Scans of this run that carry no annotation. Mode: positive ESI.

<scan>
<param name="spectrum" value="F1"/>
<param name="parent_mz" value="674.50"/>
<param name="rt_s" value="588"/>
<mass_to_charge>672.9136 672.4082 671.3231 669.3367 667.2972 664.4079 663.8965 663.4135 659.3513 658.3491 657.3524 655.3438 650.4000 133.0863</mass_to_charge>
<RelativeIntensity>12 18 26 19 12 20 13 37 17 36 100 18 11 17</RelativeIntensity>
</scan>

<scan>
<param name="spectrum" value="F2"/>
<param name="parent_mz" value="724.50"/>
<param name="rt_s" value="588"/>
<mass_to_charge>718.3760 717.3698 716.9393 716.4481 716.3539 715.3521 713.3179 708.4304 707.9254 703.3766 702.3734 701.3715 177.1123 133.0848</mass_to_charge>
<RelativeIntensity>17 29 26 24 12 28 18 16 18 28 40 100 15 23</RelativeIntensity>
</scan>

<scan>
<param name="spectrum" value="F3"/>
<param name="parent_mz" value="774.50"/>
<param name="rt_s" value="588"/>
<mass_to_charge>771.9092 771.4280 770.9265 762.9191 762.4093 761.4226 760.9637 760.4625 760.3792 759.8785 759.3740 752.4380 751.9377 133.0846</mass_to_charge>
<RelativeIntensity>42 77 100 37 45 91 68 84 56 67 98 47 47 38</RelativeIntensity>
</scan>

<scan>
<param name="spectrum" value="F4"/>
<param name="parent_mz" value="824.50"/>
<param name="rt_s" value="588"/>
<mass_to_charge>818.4766 817.4314 816.4814 815.4540 814.9545 810.4883 806.4349 805.4116 804.9063 804.4946 804.4091 803.9075 803.4056 801.4155</mass_to_charge>
<RelativeIntensity>13 15 14 18 20 13 13 33 27 19 51 72 100 13</RelativeIntensity>
</scan>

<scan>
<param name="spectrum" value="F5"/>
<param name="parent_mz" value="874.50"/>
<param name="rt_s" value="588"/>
<mass_to_charge>869.9387 869.4454 868.5134 867.9113 864.5319 860.5214 859.7286 859.5057 859.3077 853.2845 853.0527 852.7693 852.4938 803.4120</mass_to_charge>
<RelativeIntensity>56 100 67 63 60 64 68 69 61 60 59 74 62 57</RelativeIntensity>
</scan>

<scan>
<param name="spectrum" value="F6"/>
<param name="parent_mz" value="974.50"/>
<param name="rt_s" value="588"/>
<mass_to_charge>970.8157 965.3447 965.0829 964.8550 964.5989 964.3416 960.6032 960.1091 956.5585 952.5726 951.8990 946.5750 943.3355 936.5603</mass_to_charge>
<RelativeIntensity>65 55 61 100 94 96 79 85 58 70 60 53 56 53</RelativeIntensity>
</scan>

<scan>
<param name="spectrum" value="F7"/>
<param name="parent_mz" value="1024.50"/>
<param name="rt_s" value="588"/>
<mass_to_charge>1022.5214 1021.5180 1019.5909 1019.3488 1019.0541 1009.5756 1009.0441 1007.5126 1007.0038 1006.4911 1005.9870 1004.6003 1002.1065 980.5502</mass_to_charge>
<RelativeIntensity>49 69 64 44 38 70 47 58 95 100 95 41 39 40</RelativeIntensity>
</scan>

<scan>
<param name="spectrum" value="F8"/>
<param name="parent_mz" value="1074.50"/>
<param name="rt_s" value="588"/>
<mass_to_charge>1069.5610 1066.5620 1065.5481 1060.5526 1056.3201 1055.8209 1055.5681 1052.0734 1051.8268 1051.5669 1051.3177 1051.0620 1050.8165 1050.5582</mass_to_charge>
<RelativeIntensity>47 48 88 61 48 50 50 64 72 100 87 93 51 54</RelativeIntensity>
</scan>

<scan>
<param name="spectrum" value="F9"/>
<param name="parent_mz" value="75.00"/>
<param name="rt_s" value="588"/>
<mass_to_charge>72.0776 72.0440 70.0651 69.0447 65.0395 61.0291 60.0811 60.0507 59.0496 58.0654 58.0280 55.0171 53.0378 53.0025</mass_to_charge>
<RelativeIntensity>5 7 4 22 8 5 7 14 100 4 5 6 5 18</RelativeIntensity>
</scan>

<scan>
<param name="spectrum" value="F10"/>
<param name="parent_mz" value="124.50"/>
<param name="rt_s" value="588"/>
<mass_to_charge>121.0288 118.0866 114.0667 91.0535 84.0435 79.0535 77.0389 73.0639 72.0806 70.0652 65.0384 59.0716 59.0485 58.0653</mass_to_charge>
<RelativeIntensity>10 100 10 13 11 14 17 15 49 11 22 17 28 59</RelativeIntensity>
</scan>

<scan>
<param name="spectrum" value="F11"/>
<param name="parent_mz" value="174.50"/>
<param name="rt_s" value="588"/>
<mass_to_charge>163.1264 163.0465 162.1131 159.0680 149.0249 148.0782 146.0618 135.1074 135.0433 130.0640 128.0535 120.0816 107.0505 77.0391</mass_to_charge>
<RelativeIntensity>47 43 81 41 80 45 100 42 60 59 41 54 43 41</RelativeIntensity>
</scan>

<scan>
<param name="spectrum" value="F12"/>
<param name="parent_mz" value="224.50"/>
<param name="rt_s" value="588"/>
<mass_to_charge>222.1132 220.1802 219.1683 217.1049 207.1649 205.1565 181.0835 171.1057 165.0520 160.9884 159.0641 149.0224 93.0691 73.0632</mass_to_charge>
<RelativeIntensity>27 42 29 22 23 100 22 22 35 41 30 88 26 30</RelativeIntensity>
</scan>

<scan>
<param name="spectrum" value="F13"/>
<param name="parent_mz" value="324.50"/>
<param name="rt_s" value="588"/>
<mass_to_charge>321.1366 317.1088 311.1410 303.1238 302.1035 301.1472 269.0368 255.1116 199.1621 198.9548 182.9833 133.0800 112.8960 111.1153</mass_to_charge>
<RelativeIntensity>36 59 45 52 59 95 41 34 41 100 39 33 57 43</RelativeIntensity>
</scan>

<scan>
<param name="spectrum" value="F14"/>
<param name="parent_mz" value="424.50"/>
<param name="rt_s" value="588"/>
<mass_to_charge>421.2236 417.2107 413.1294 411.1412 411.1067 409.1799 405.2462 402.2737 385.1618 359.1238 239.1491 177.1126 133.0871 112.8951</mass_to_charge>
<RelativeIntensity>100 39 39 74 39 92 51 95 50 44 38 46 40 54</RelativeIntensity>
</scan>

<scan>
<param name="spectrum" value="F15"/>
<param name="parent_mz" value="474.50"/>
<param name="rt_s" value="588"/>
<mass_to_charge>472.2811 463.2558 459.2741 445.1165 429.0848 415.2520 369.1218 342.0172 341.0154 295.1023 177.1092 147.0638 133.0831 89.0584</mass_to_charge>
<RelativeIntensity>41 23 49 79 51 26 28 32 89 26 46 23 100 74</RelativeIntensity>
</scan>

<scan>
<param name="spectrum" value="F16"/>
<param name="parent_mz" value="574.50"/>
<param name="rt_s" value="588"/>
<mass_to_charge>570.3068 569.2946 567.2764 564.3471 560.3249 559.3354 557.0049 553.3126 551.6714 551.3313 551.2455 177.1113 133.0857 89.0586</mass_to_charge>
<RelativeIntensity>59 74 65 44 70 42 48 67 41 45 78 54 100 61</RelativeIntensity>
</scan>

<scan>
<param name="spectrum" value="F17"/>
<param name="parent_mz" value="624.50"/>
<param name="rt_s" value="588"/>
<mass_to_charge>620.2542 619.3847 613.3154 612.1943 611.2967 611.1826 610.1877 602.2750 601.2692 355.0710 315.0560 221.0824 166.0856 120.0806</mass_to_charge>
<RelativeIntensity>49 100 94 46 32 50 82 31 53 53 41 29 50 27</RelativeIntensity>
</scan>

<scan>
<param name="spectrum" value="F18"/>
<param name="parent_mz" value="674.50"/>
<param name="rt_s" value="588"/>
<mass_to_charge>672.9120 672.4096 671.3257 669.3092 664.4039 663.8939 663.4128 659.3444 658.3380 657.3447 655.3621 650.3923 177.1106 133.0849</mass_to_charge>
<RelativeIntensity>12 14 28 18 26 13 47 31 31 100 24 17 15 20</RelativeIntensity>
</scan>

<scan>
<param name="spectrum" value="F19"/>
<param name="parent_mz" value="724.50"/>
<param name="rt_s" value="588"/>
<mass_to_charge>719.3804 718.3898 717.3608 716.9345 716.4348 716.3556 715.3484 713.3220 708.4211 707.9245 703.3727 702.3699 701.3686 133.0843</mass_to_charge>
<RelativeIntensity>15 14 21 32 28 13 36 27 21 20 23 41 100 20</RelativeIntensity>
</scan>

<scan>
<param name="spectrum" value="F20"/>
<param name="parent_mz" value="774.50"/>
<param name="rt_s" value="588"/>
<mass_to_charge>771.9232 771.4294 770.9304 762.4009 761.4115 760.9594 760.4713 759.8795 759.3755 757.3532 752.4497 751.9356 751.3805 133.0839</mass_to_charge>
<RelativeIntensity>29 63 64 26 66 50 58 57 100 38 37 27 37 27</RelativeIntensity>
</scan>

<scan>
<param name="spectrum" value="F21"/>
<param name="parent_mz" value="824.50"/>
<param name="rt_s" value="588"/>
<mass_to_charge>817.9301 817.4166 815.4604 814.9570 813.4302 806.4407 805.4136 804.9865 804.9022 804.4830 804.4028 803.9018 803.4032 801.3916</mass_to_charge>
<RelativeIntensity>10 18 17 16 10 13 31 12 22 14 40 83 100 16</RelativeIntensity>
</scan>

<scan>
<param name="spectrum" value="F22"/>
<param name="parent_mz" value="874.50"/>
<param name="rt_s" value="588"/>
<mass_to_charge>871.4338 870.4432 869.9399 869.4409 867.2590 861.4610 860.5032 859.9907 859.5008 858.9797 857.8164 857.2773 856.5005 856.0692</mass_to_charge>
<RelativeIntensity>47 45 48 100 44 78 41 56 45 44 41 53 46 44</RelativeIntensity>
</scan>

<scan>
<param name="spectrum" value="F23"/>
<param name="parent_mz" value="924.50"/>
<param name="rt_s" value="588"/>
<mass_to_charge>919.0808 917.4986 913.5478 912.3102 911.5378 909.5439 909.3195 909.0620 908.8004 908.5385 908.2908 905.2975 904.5546 903.3203</mass_to_charge>
<RelativeIntensity>64 64 74 71 67 82 60 68 71 63 100 60 83 73</RelativeIntensity>
</scan>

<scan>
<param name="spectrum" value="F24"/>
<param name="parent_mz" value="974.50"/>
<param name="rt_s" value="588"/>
<mass_to_charge>971.0778 969.1001 968.0972 967.5987 965.3297 965.0949 964.8482 964.6002 964.3458 964.1074 962.1669 960.5885 956.5612 943.5635</mass_to_charge>
<RelativeIntensity>47 49 55 59 47 60 79 70 77 100 47 87 58 60</RelativeIntensity>
</scan>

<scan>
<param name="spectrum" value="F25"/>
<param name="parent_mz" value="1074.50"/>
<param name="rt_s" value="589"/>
<mass_to_charge>1070.5720 1069.5576 1066.5447 1065.5276 1061.3063 1061.0645 1056.0687 1052.5596 1052.0745 1051.8325 1051.5688 1051.3207 1051.0723 1050.5657</mass_to_charge>
<RelativeIntensity>45 58 76 71 47 51 47 58 72 83 90 100 92 59</RelativeIntensity>
</scan>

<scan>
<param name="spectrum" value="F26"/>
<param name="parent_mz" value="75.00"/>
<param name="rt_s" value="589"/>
<mass_to_charge>73.0641 72.0404 69.0424 64.0004 61.0410 61.0266 60.0837 60.0519 59.0506 58.0644 55.0559 53.0424 53.0021</mass_to_charge>
<RelativeIntensity>5 4 8 4 10 7 10 15 100 4 13 6 9</RelativeIntensity>
</scan>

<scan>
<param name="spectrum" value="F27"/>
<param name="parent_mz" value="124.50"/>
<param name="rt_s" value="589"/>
<mass_to_charge>122.0932 121.0283 118.0862 93.0614 91.0552 84.0432 77.0390 73.0643 72.0807 70.0650 65.0390 59.0711 59.0494 58.0651</mass_to_charge>
<RelativeIntensity>10 11 100 10 10 14 10 16 13 11 14 16 30 46</RelativeIntensity>
</scan>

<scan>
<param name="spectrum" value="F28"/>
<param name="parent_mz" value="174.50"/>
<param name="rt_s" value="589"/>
<mass_to_charge>164.1398 163.0397 162.1120 157.0925 151.1082 149.0239 148.0735 146.0592 135.0434 133.0634 132.0440 130.0630 103.0530 91.0536</mass_to_charge>
<RelativeIntensity>30 40 61 30 27 58 39 100 40 36 28 56 28 26</RelativeIntensity>
</scan>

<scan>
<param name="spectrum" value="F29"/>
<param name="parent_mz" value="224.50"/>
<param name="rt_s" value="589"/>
<mass_to_charge>220.1813 219.1743 217.1073 215.1297 205.1576 198.1499 186.0402 173.0811 165.0541 160.9902 159.0654 149.0232 131.0979 73.0637</mass_to_charge>
<RelativeIntensity>36 23 22 48 100 31 24 27 27 48 36 77 23 22</RelativeIntensity>
</scan>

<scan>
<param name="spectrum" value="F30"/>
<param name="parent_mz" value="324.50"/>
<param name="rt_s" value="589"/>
<mass_to_charge>321.1285 317.1158 309.1101 302.1060 301.1451 269.0426 207.1105 201.1121 198.9544 187.0987 177.1112 167.0091 160.9905 112.8936</mass_to_charge>
<RelativeIntensity>45 63 57 65 51 55 44 50 100 47 52 52 72 61</RelativeIntensity>
</scan>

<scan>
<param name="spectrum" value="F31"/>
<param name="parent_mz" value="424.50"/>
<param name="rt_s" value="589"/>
<mass_to_charge>419.1709 415.2538 411.1445 409.1856 403.1988 402.2625 297.2200 296.0977 207.0312 198.9578 147.0633 133.0901 114.8918 112.8931</mass_to_charge>
<RelativeIntensity>54 43 77 85 44 100 58 44 60 68 45 56 44 52</RelativeIntensity>
</scan>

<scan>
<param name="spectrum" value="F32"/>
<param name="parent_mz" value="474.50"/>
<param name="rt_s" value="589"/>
<mass_to_charge>472.2824 463.2543 459.2841 446.1212 445.1204 430.0888 429.0865 415.2608 343.0179 341.0159 221.0844 177.1104 133.0843 89.0576</mass_to_charge>
<RelativeIntensity>33 29 41 30 100 34 52 36 33 85 33 49 95 67</RelativeIntensity>
</scan>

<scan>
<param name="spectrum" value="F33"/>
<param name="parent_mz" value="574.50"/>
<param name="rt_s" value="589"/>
<mass_to_charge>569.2971 567.2783 565.2678 564.3483 560.3348 557.3461 557.0170 553.3023 551.6708 551.3423 551.2592 177.1129 133.0856 89.0592</mass_to_charge>
<RelativeIntensity>81 69 62 73 44 40 49 42 57 60 94 41 100 37</RelativeIntensity>
</scan>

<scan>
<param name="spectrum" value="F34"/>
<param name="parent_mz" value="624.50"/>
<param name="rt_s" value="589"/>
<mass_to_charge>621.2613 620.3839 620.2512 619.3905 613.3203 612.1869 611.1857 610.1887 608.3889 601.2733 355.0707 315.0514 166.0865 133.0846</mass_to_charge>
<RelativeIntensity>31 51 51 75 64 65 66 100 42 51 62 28 32 30</RelativeIntensity>
</scan>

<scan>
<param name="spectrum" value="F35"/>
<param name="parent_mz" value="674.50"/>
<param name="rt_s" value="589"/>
<mass_to_charge>672.4073 672.3179 671.3227 670.2946 669.3107 664.4092 663.4096 659.3477 658.3432 657.3476 655.3342 653.3229 177.1111 133.0832</mass_to_charge>
<RelativeIntensity>16 12 48 12 20 23 45 23 46 100 26 16 12 23</RelativeIntensity>
</scan>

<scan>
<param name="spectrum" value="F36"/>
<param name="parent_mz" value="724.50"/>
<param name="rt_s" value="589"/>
<mass_to_charge>718.3762 717.3720 716.9396 716.4391 716.3536 715.8560 715.3485 713.3367 708.4212 707.9220 703.3737 702.3627 701.3715 133.0841</mass_to_charge>
<RelativeIntensity>15 24 21 27 14 14 35 16 12 15 18 39 100 15</RelativeIntensity>
</scan>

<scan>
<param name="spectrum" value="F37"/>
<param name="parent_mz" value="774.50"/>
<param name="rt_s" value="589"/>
<mass_to_charge>771.9201 771.4298 770.9252 762.4166 761.4169 760.9631 760.4647 760.3889 759.8806 759.3804 757.3622 752.4381 751.9412 133.0861</mass_to_charge>
<RelativeIntensity>28 61 81 38 78 67 79 41 67 100 33 43 56 29</RelativeIntensity>
</scan>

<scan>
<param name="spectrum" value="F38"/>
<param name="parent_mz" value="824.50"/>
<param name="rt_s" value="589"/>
<mass_to_charge>820.4688 817.9400 817.4427 816.3044 815.9396 815.4622 814.9503 805.4175 804.9180 804.4108 803.9075 803.4066 802.9678 801.3733</mass_to_charge>
<RelativeIntensity>12 18 17 15 14 21 16 39 42 71 78 100 13 22</RelativeIntensity>
</scan>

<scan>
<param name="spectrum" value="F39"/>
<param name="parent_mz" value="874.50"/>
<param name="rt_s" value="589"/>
<mass_to_charge>872.3255 870.4618 869.9487 869.4540 867.9265 865.7676 864.7408 861.4593 860.4729 859.4865 858.9950 858.2624 855.3297 853.2773</mass_to_charge>
<RelativeIntensity>40 44 61 100 45 36 42 56 83 40 38 35 35 38</RelativeIntensity>
</scan>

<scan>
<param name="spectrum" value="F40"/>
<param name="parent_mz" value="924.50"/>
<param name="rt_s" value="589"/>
<mass_to_charge>921.3373 919.4614 918.3139 916.3532 913.5497 912.8206 912.5776 911.7968 910.7888 909.0612 908.5383 908.2891 904.7631 902.0010</mass_to_charge>
<RelativeIntensity>75 83 91 86 94 100 78 76 73 69 79 79 69 82</RelativeIntensity>
</scan>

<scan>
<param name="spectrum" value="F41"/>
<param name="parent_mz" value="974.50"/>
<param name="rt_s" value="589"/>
<mass_to_charge>972.3519 971.3558 968.1006 965.4092 964.8530 964.5906 964.3475 964.0938 961.5444 961.1022 960.5948 957.8428 956.5716 953.3572</mass_to_charge>
<RelativeIntensity>52 48 69 60 66 100 73 55 56 50 59 56 50 54</RelativeIntensity>
</scan>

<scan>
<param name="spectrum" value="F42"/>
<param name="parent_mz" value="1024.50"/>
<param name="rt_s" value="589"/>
<mass_to_charge>1022.5339 1021.5205 1020.6093 1019.8439 1019.0484 1018.5928 1017.4987 1012.0263 1009.5711 1006.9822 1006.4916 1005.9931 1005.5775 1003.3425</mass_to_charge>
<RelativeIntensity>46 57 43 55 42 45 54 41 54 53 100 94 45 46</RelativeIntensity>
</scan>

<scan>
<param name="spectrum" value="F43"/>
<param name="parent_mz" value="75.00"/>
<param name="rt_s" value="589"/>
<mass_to_charge>72.0836 70.0659 69.0439 62.0273 61.0299 60.0501 59.0497 56.0497 53.0378 53.0023</mass_to_charge>
<RelativeIntensity>3 5 18 6 15 9 100 3 9 10</RelativeIntensity>
</scan>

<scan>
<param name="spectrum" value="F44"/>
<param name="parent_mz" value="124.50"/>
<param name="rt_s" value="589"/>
<mass_to_charge>121.0977 121.0290 119.0927 118.0846 93.0556 91.0543 77.0361 73.0635 72.0793 70.0635 65.0373 59.0710 59.0477 58.0638</mass_to_charge>
<RelativeIntensity>14 23 11 100 17 23 12 13 13 17 21 30 16 55</RelativeIntensity>
</scan>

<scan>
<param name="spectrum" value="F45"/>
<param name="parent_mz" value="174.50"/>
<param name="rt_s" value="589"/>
<mass_to_charge>163.0403 162.1082 156.0420 149.0207 148.0738 146.0596 135.0946 135.0425 133.0623 130.0630 120.0777 118.0843 107.0474 93.0636</mass_to_charge>
<RelativeIntensity>43 63 40 71 83 92 47 100 54 90 44 51 40 41</RelativeIntensity>
</scan>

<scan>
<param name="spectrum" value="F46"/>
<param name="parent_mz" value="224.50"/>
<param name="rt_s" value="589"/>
<mass_to_charge>220.1798 219.0551 217.1092 216.1386 215.1279 207.1594 205.1592 198.1470 165.0556 160.9904 159.0624 149.0229 91.0542 73.0657</mass_to_charge>
<RelativeIntensity>38 26 32 24 83 31 100 44 26 48 34 63 25 43</RelativeIntensity>
</scan>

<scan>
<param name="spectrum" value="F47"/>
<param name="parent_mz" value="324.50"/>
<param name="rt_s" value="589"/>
<mass_to_charge>317.1155 311.0418 307.1694 301.1447 289.1205 269.0471 256.1087 215.0928 198.9605 187.0851 163.0846 160.9906 114.8926 112.8963</mass_to_charge>
<RelativeIntensity>73 55 49 63 49 65 46 44 71 59 52 96 50 100</RelativeIntensity>
</scan>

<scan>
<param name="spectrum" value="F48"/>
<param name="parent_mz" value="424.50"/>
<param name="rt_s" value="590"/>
<mass_to_charge>418.1777 411.1359 410.1588 409.1927 405.1456 404.1339 403.1411 402.2653 385.1632 296.1037 281.0535 221.0836 149.0219 112.8955</mass_to_charge>
<RelativeIntensity>41 58 53 35 38 45 59 100 34 59 40 47 62 53</RelativeIntensity>
</scan>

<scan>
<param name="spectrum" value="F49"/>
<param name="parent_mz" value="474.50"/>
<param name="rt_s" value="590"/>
<mass_to_charge>472.2835 462.1496 446.1216 445.1177 429.0886 415.2570 371.2298 369.1242 341.0182 327.2094 221.0840 177.1116 133.0852 89.0594</mass_to_charge>
<RelativeIntensity>27 23 26 100 49 20 21 22 62 22 27 37 51 34</RelativeIntensity>
</scan>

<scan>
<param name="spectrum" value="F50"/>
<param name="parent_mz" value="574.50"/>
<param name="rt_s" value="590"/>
<mass_to_charge>569.3114 568.2944 567.2709 565.2878 560.3364 559.3257 557.0167 553.2660 552.2414 551.6735 551.2554 177.1123 133.0867 89.0599</mass_to_charge>
<RelativeIntensity>46 31 61 31 38 42 47 44 40 30 48 44 100 66</RelativeIntensity>
</scan>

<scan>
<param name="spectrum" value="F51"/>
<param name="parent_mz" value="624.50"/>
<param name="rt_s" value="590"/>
<mass_to_charge>620.3988 620.2457 619.3937 614.3319 613.3253 612.1852 611.3255 611.2656 611.1880 610.1832 608.3865 601.2644 355.0716 166.0876</mass_to_charge>
<RelativeIntensity>40 35 57 28 56 49 26 30 62 100 26 60 52 34</RelativeIntensity>
</scan>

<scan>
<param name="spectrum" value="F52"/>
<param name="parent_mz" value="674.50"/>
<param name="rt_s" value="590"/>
<mass_to_charge>672.4041 671.3306 669.3038 664.4026 663.4162 663.2968 661.2578 659.3552 658.3567 657.3477 655.3430 651.2932 177.1117 133.0832</mass_to_charge>
<RelativeIntensity>13 27 21 30 43 12 12 19 35 100 20 14 13 24</RelativeIntensity>
</scan>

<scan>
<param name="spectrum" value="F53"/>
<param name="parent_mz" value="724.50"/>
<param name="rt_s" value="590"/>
<mass_to_charge>718.3834 717.3759 716.9391 716.4376 716.3647 715.8547 715.3464 707.9183 704.8942 703.3798 702.3769 701.3770 177.1093 133.0867</mass_to_charge>
<RelativeIntensity>10 26 18 26 12 10 38 15 11 19 38 100 10 14</RelativeIntensity>
</scan>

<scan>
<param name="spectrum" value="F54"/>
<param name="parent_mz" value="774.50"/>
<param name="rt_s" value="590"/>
<mass_to_charge>771.4207 770.9266 762.4083 761.3972 760.9589 760.4637 760.3913 759.8804 759.3810 757.3619 752.4568 751.9273 751.3900 133.0861</mass_to_charge>
<RelativeIntensity>60 69 45 59 73 92 41 61 100 34 34 46 45 32</RelativeIntensity>
</scan>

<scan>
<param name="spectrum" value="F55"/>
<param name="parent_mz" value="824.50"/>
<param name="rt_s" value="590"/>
<mass_to_charge>817.9272 817.4162 816.4737 815.9352 815.4498 814.9545 806.9606 806.4337 805.4053 804.9897 804.9036 804.4165 803.9069 803.4092</mass_to_charge>
<RelativeIntensity>15 20 15 15 40 26 11 13 28 16 29 63 79 100</RelativeIntensity>
</scan>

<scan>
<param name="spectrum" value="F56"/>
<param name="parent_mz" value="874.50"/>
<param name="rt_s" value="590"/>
<mass_to_charge>871.4025 870.4512 870.2816 869.9611 869.4487 867.9186 865.9295 865.4819 863.5277 861.4724 860.5253 859.4871 858.9962 851.9307</mass_to_charge>
<RelativeIntensity>24 67 22 69 100 23 25 25 43 39 40 42 42 24</RelativeIntensity>
</scan>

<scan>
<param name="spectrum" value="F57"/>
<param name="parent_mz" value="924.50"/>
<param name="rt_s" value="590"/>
<mass_to_charge>922.0322 921.4635 919.5654 915.4192 909.3074 909.0657 908.5551 905.5584 905.3348 905.0704 904.9463 904.5623 904.0648 903.5383</mass_to_charge>
<RelativeIntensity>79 86 100 70 79 82 80 77 79 72 92 84 70 80</RelativeIntensity>
</scan>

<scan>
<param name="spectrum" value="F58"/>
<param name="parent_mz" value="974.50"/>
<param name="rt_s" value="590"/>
<mass_to_charge>972.3814 970.8358 968.6022 967.8530 965.4186 964.8555 964.6001 964.3476 963.8331 962.5867 959.3428 957.5848 957.3461 955.5811</mass_to_charge>
<RelativeIntensity>65 66 84 88 67 64 100 91 94 79 72 72 75 65</RelativeIntensity>
</scan>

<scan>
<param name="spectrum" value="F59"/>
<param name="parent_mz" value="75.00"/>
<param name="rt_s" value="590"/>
<mass_to_charge>72.0815 72.0472 70.0660 69.0443 61.0352 60.0824 60.0618 59.0508 58.0284 56.0507 53.0357 53.0012 51.0206</mass_to_charge>
<RelativeIntensity>10 5 4 19 15 4 6 100 6 5 11 8 4</RelativeIntensity>
</scan>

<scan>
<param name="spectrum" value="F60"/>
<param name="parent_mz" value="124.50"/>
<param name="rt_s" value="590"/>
<mass_to_charge>122.0926 121.0302 118.0864 117.0647 93.0558 91.0550 79.0534 77.0395 73.0645 72.0797 65.0389 59.0733 59.0490 58.0653</mass_to_charge>
<RelativeIntensity>12 14 100 17 14 12 13 18 16 19 19 15 36 56</RelativeIntensity>
</scan>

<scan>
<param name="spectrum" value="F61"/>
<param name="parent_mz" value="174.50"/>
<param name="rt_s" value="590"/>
<mass_to_charge>163.1243 163.0354 162.1112 158.0975 149.0232 148.0735 146.0592 135.0997 135.0428 130.0664 93.0601 89.0580 81.0701 73.0637</mass_to_charge>
<RelativeIntensity>47 49 97 44 100 39 93 56 45 84 38 51 45 44</RelativeIntensity>
</scan>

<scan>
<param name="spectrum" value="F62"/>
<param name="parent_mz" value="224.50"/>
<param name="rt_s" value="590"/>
<mass_to_charge>215.1263 207.1609 205.1592 198.1459 177.0546 165.0563 160.9907 160.0755 159.0671 153.0898 149.0228 133.0993 93.0700 73.0652</mass_to_charge>
<RelativeIntensity>96 31 79 27 24 25 39 23 26 22 100 21 26 37</RelativeIntensity>
</scan>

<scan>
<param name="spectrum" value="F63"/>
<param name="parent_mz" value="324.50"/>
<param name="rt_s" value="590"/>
<mass_to_charge>321.1385 320.1699 319.1179 301.1183 269.0380 267.0496 256.1086 255.1147 198.9557 197.0962 182.9814 160.9898 133.0826 112.8948</mass_to_charge>
<RelativeIntensity>25 24 18 100 22 28 30 59 42 17 25 28 18 37</RelativeIntensity>
</scan>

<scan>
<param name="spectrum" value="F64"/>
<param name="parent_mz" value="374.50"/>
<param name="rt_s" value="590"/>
<mass_to_charge>372.1025 371.1044 365.1665 355.0726 352.1667 351.1532 341.0991 299.1521 266.9965 201.1105 198.9568 149.0215 133.0866 112.8953</mass_to_charge>
<RelativeIntensity>32 62 32 100 28 78 32 27 32 85 27 96 37 38</RelativeIntensity>
</scan>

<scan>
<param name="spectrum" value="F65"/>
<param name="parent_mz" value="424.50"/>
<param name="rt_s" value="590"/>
<mass_to_charge>419.3206 415.2425 413.1267 412.1408 411.1441 409.1818 403.1348 402.2701 328.1672 221.0875 207.0312 198.9556 147.0673 112.8964</mass_to_charge>
<RelativeIntensity>41 49 40 43 47 45 71 100 40 48 49 47 44 65</RelativeIntensity>
</scan>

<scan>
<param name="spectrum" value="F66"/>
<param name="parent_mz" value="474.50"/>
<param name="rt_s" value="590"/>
<mass_to_charge>472.2892 469.2283 463.2684 459.2844 453.2099 446.1261 445.1203 429.0937 342.0216 341.0200 177.1122 147.0649 133.0868 89.0598</mass_to_charge>
<RelativeIntensity>39 28 29 38 37 29 96 43 32 85 38 37 100 69</RelativeIntensity>
</scan>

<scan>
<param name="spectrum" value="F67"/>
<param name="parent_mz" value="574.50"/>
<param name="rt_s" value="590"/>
<mass_to_charge>569.3007 567.2822 565.2601 564.3419 560.3276 559.3195 557.0143 551.3349 551.2544 497.2396 283.1784 177.1118 133.0856 89.0603</mass_to_charge>
<RelativeIntensity>39 77 42 34 36 30 32 29 45 31 33 53 100 43</RelativeIntensity>
</scan>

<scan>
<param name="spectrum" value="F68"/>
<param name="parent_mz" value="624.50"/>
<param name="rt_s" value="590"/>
<mass_to_charge>620.2523 619.3905 613.3171 613.1896 612.1820 611.3109 611.1813 610.1838 601.2567 355.0697 315.0490 301.0392 166.0853 133.0842</mass_to_charge>
<RelativeIntensity>36 75 78 37 55 41 100 97 37 71 47 33 35 35</RelativeIntensity>
</scan>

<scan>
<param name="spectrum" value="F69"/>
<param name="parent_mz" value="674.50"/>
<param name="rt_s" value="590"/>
<mass_to_charge>672.3375 671.3216 669.3020 667.3138 664.4135 663.4174 659.3478 658.3489 657.3476 655.3412 653.3081 651.2929 177.1081 133.0847</mass_to_charge>
<RelativeIntensity>14 39 25 14 25 57 16 40 100 17 16 22 21 17</RelativeIntensity>
</scan>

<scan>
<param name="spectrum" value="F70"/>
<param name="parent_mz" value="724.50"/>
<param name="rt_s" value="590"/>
<mass_to_charge>718.3878 717.3652 716.9431 716.4387 715.3575 713.3493 708.4179 707.9235 705.3983 704.3962 703.3757 702.3731 701.3768 133.0851</mass_to_charge>
<RelativeIntensity>12 17 16 20 25 18 12 11 10 12 24 47 100 14</RelativeIntensity>
</scan>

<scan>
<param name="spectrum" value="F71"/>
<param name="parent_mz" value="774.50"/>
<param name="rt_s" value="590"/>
<mass_to_charge>771.9317 771.4341 770.9269 762.4135 761.3987 760.9666 760.4590 760.3818 759.8854 759.3827 757.3721 752.4506 751.9398 133.0869</mass_to_charge>
<RelativeIntensity>27 39 41 34 32 43 71 37 38 100 32 45 47 29</RelativeIntensity>
</scan>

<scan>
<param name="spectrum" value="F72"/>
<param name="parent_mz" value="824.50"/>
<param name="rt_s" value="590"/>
<mass_to_charge>817.9321 817.4338 816.4755 815.9548 815.4581 814.9564 806.4332 805.4218 804.9941 804.9204 804.4786 804.4108 803.9070 803.4070</mass_to_charge>
<RelativeIntensity>21 34 23 24 45 42 24 33 21 38 35 65 81 100</RelativeIntensity>
</scan>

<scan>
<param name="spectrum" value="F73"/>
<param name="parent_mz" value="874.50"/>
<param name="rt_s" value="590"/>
<mass_to_charge>870.9355 870.4470 869.9427 869.4439 862.9235 861.4659 860.7288 860.5002 860.2975 859.4775 858.9756 857.4986 856.5524 851.4778</mass_to_charge>
<RelativeIntensity>25 53 50 100 26 30 35 34 24 32 24 28 21 24</RelativeIntensity>
</scan>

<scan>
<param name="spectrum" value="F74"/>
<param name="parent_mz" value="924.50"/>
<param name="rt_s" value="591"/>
<mass_to_charge>922.5296 916.1305 912.3243 909.3188 909.0635 908.8093 908.3154 907.7592 907.3823 906.0355 905.3247 904.8070 904.5408 901.3262</mass_to_charge>
<RelativeIntensity>61 62 59 91 79 67 100 71 62 66 68 72 68 60</RelativeIntensity>
</scan>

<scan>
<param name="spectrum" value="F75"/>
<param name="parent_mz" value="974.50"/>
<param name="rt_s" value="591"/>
<mass_to_charge>969.3179 968.1113 965.4438 965.0882 964.6030 964.3446 964.1053 962.0079 961.5817 960.5872 960.3496 958.5845 957.5805 955.3332</mass_to_charge>
<RelativeIntensity>69 79 76 69 95 100 84 71 83 81 69 73 82 96</RelativeIntensity>
</scan>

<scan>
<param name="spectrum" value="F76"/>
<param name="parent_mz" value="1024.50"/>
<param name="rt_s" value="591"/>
<mass_to_charge>1021.5096 1019.8282 1019.6021 1009.5447 1006.9952 1006.4939 1006.0092 1001.5663</mass_to_charge>
<RelativeIntensity>71 56 65 57 55 100 79 69</RelativeIntensity>
</scan>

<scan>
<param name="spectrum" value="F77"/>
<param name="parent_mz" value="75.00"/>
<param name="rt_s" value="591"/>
<mass_to_charge>72.0748 70.0633 69.0427 61.0369 60.0794 60.0527 59.0481 57.0323 53.0010 51.0204</mass_to_charge>
<RelativeIntensity>5 8 12 8 5 7 100 3 16 6</RelativeIntensity>
</scan>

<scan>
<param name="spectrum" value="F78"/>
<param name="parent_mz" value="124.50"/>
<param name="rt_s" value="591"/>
<mass_to_charge>122.0963 121.0627 121.0285 118.0860 84.0463 79.0538 77.0391 73.0646 72.0786 70.0644 65.0394 59.0727 59.0488 58.0653</mass_to_charge>
<RelativeIntensity>11 16 17 100 9 22 16 15 11 9 17 17 31 70</RelativeIntensity>
</scan>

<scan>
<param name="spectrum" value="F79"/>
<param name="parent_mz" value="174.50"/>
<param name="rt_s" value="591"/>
<mass_to_charge>171.1089 165.0709 164.1469 163.0410 162.1159 157.0898 149.0249 148.0768 146.0602 135.0441 133.0626 130.0651 120.0802 73.0661</mass_to_charge>
<RelativeIntensity>39 44 36 85 61 34 99 76 100 61 40 68 44 42</RelativeIntensity>
</scan>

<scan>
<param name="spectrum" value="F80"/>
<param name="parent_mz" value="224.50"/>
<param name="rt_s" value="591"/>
<mass_to_charge>220.1827 219.1718 217.1047 215.1264 205.1595 199.1565 198.1495 169.1187 160.9904 159.0629 149.0234 125.0932 93.0678 73.0631</mass_to_charge>
<RelativeIntensity>28 26 28 100 84 26 27 26 32 30 83 33 26 52</RelativeIntensity>
</scan>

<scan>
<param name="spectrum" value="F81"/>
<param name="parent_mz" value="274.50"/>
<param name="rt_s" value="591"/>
<mass_to_charge>271.1667 269.0507 261.0715 255.1127 251.1717 240.1535 205.0869 201.0459 160.9879 150.0261 149.0219 121.0268 112.8944</mass_to_charge>
<RelativeIntensity>4 3 4 12 3 3 8 4 4 16 100 4 4</RelativeIntensity>
</scan>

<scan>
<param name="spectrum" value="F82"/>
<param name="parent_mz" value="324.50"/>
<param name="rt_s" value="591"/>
<mass_to_charge>302.1186 301.1176 283.1053 267.0524 257.1223 256.1165 255.1120 240.0894 227.1158 212.0968 211.0886 198.9537 160.9888 112.8941</mass_to_charge>
<RelativeIntensity>22 89 14 10 11 26 100 11 17 10 10 24 17 25</RelativeIntensity>
</scan>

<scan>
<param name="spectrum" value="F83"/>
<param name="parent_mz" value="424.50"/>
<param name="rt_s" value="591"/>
<mass_to_charge>422.2077 421.2398 415.2534 412.1653 411.1428 409.1826 409.0544 404.1367 403.2733 402.2697 355.2429 341.0134 207.0323 112.8965</mass_to_charge>
<RelativeIntensity>44 49 52 39 44 44 49 45 41 100 41 41 48 49</RelativeIntensity>
</scan>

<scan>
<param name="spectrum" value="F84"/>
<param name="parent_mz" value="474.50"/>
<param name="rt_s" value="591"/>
<mass_to_charge>472.2873 461.1967 459.2809 453.2142 447.1202 445.1219 429.0919 343.0192 342.0190 341.0167 221.0827 177.1113 133.0867 89.0598</mass_to_charge>
<RelativeIntensity>47 30 49 55 37 100 57 32 35 85 31 36 73 58</RelativeIntensity>
</scan>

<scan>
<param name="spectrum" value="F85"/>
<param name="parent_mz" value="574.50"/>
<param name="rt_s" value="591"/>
<mass_to_charge>572.0264 569.2812 567.2708 566.3466 566.0106 565.2614 563.2567 560.3331 553.2656 551.3301 551.2526 177.1106 133.0843 89.0582</mass_to_charge>
<RelativeIntensity>30 36 58 30 34 41 34 34 28 32 47 46 100 57</RelativeIntensity>
</scan>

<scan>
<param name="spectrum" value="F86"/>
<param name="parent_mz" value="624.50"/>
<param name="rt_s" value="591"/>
<mass_to_charge>620.3838 620.2489 619.3848 613.3257 613.1959 612.1822 611.2834 611.1794 610.1841 604.3583 356.0707 355.0708 221.0839 133.0849</mass_to_charge>
<RelativeIntensity>46 44 51 63 31 60 42 95 100 43 43 72 35 30</RelativeIntensity>
</scan>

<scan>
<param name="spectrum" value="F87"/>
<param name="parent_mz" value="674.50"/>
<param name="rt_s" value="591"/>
<mass_to_charge>672.4064 672.3288 671.3304 669.3146 664.4073 663.4125 659.3513 658.3501 657.3511 656.3371 655.3376 653.3074 177.1122 133.0863</mass_to_charge>
<RelativeIntensity>15 16 33 22 27 56 16 52 100 12 22 21 20 21</RelativeIntensity>
</scan>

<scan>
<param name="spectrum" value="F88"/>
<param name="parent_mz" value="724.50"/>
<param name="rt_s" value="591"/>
<mass_to_charge>718.3904 717.3710 716.9401 716.4363 715.3531 714.3294 713.3356 707.9276 705.3929 704.3792 703.3817 702.3796 701.3762 133.0856</mass_to_charge>
<RelativeIntensity>11 18 9 14 24 11 19 10 9 9 19 39 100 14</RelativeIntensity>
</scan>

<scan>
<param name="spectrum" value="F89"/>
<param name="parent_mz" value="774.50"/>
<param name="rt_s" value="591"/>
<mass_to_charge>771.9099 771.4348 770.9308 762.4146 761.3943 760.9680 760.4613 760.3890 759.8809 759.3827 758.2202 757.3708 751.3951 133.0848</mass_to_charge>
<RelativeIntensity>27 59 51 34 49 54 58 27 66 100 27 29 23 23</RelativeIntensity>
</scan>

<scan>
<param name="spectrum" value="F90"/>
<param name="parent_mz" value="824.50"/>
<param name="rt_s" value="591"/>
<mass_to_charge>818.9300 818.4352 817.9316 817.4336 816.4689 815.4492 814.9531 805.4119 804.9937 804.9127 804.4891 804.4089 803.9097 803.4025</mass_to_charge>
<RelativeIntensity>20 26 30 40 22 50 31 24 26 33 34 67 92 100</RelativeIntensity>
</scan>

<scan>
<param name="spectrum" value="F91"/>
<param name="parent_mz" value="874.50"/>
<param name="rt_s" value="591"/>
<mass_to_charge>870.4446 869.9407 869.4415 868.4749 862.3622 861.9578 861.4587 860.7446 859.9941 859.4888 858.9828 853.4958 851.4614 825.9244</mass_to_charge>
<RelativeIntensity>37 74 100 22 36 25 32 24 32 37 32 27 27 25</RelativeIntensity>
</scan>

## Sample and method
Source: Homo sapiens
MS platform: TripleTOF 5600+
Study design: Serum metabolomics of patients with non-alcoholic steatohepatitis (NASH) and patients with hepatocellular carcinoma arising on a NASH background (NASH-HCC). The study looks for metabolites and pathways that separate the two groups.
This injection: clinical group: NASH with hepatocellular carcinoma; method: SWATH positive mode; material: serum
Project: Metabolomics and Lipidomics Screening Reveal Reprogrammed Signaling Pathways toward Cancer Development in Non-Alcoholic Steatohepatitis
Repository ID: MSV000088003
